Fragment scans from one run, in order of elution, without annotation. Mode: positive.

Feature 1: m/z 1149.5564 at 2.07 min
m/z (Th)     rel_int (%)
=========================
171.0764     7
226.1187     14
268.1293     5
301.1508     33
339.1666     6
351.1658     6
368.1931     6
396.1882     17
410.2396     5
471.2202     100
472.2220     10
509.2367     24
542.2569     9
651.3477     14
661.3311     5
679.3451     6
712.3270     6
809.3788     47
810.3802     9
979.4518     34
980.4455     8
1149.5471    5

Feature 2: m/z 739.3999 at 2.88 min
m/z (Th)     rel_int (%)
=========================
120.0809     3
136.0756     3
143.0816     4
143.1178     3
155.0814     3
171.0765     21
183.0766     2
183.1493     3
211.1078     3
268.1293     8
302.1713     17
325.1516     3
381.1774     3
399.2240     100
400.2276     16
410.2398     5
438.1984     4
456.2452     4
515.2460     3
551.2814     5
569.2934     47
570.2955     8

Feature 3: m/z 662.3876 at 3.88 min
m/z (Th)     rel_int (%)
=========================
110.0713     2
211.1444     2
229.1549     9
234.1238     66
235.1276     5
249.1711     45
250.1749     3
277.1661     100
278.1697     9
342.2390     4
362.2552     6
390.2502     21
391.2534     3

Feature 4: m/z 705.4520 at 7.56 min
m/z (Th)     rel_int (%)
=========================
102.0675     2
107.0856     2
109.1013     4
113.0597     3
121.1013     4
123.0804     5
123.1170     2
133.0860     15
134.0892     2
177.1122     4
205.0812     100
206.0850     6
375.2129     14
563.5035     26
564.5070     22
565.5133     3

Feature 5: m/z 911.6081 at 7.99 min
m/z (Th)     rel_int (%)
=========================
117.0575     3
123.0804     8
191.1353     3
237.1469     10
367.1505     4
381.1882     5
383.2048     14
387.2033     3
407.2770     18
553.3018     2
553.3350     100
554.3378     14
568.7446     4

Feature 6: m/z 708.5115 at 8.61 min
m/z (Th)     rel_int (%)
=========================
123.0805     3
439.2034     12
495.2663     100
496.2697     15
551.3287     100
552.3324     24
607.3917     39
608.3952     13
663.4537     6
664.4583     2

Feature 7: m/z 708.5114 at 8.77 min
m/z (Th)     rel_int (%)
=========================
439.2039     8
495.2661     100
496.2697     17
551.3287     99
552.3320     21
607.3915     38
608.3957     10
663.4545     5
664.4587     3

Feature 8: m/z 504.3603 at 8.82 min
m/z (Th)     rel_int (%)
=========================
109.1012     2
111.0805     2
121.1014     2
123.0805     5
235.0521     2
291.1147     14
347.1774     100
348.1808     15
403.2399     32
404.2433     7
459.3032     6

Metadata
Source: Pseudomonas sp. OV184
Acquired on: Q Exactive
Run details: medium: R2A; method: C18 reverse phase, positive mode, Q Exactive; extract: methanol-water (1:1); strain: Pseudomonas sp. OV184; material: culture supernatant
Study: Populus trees 153 microbial isolates
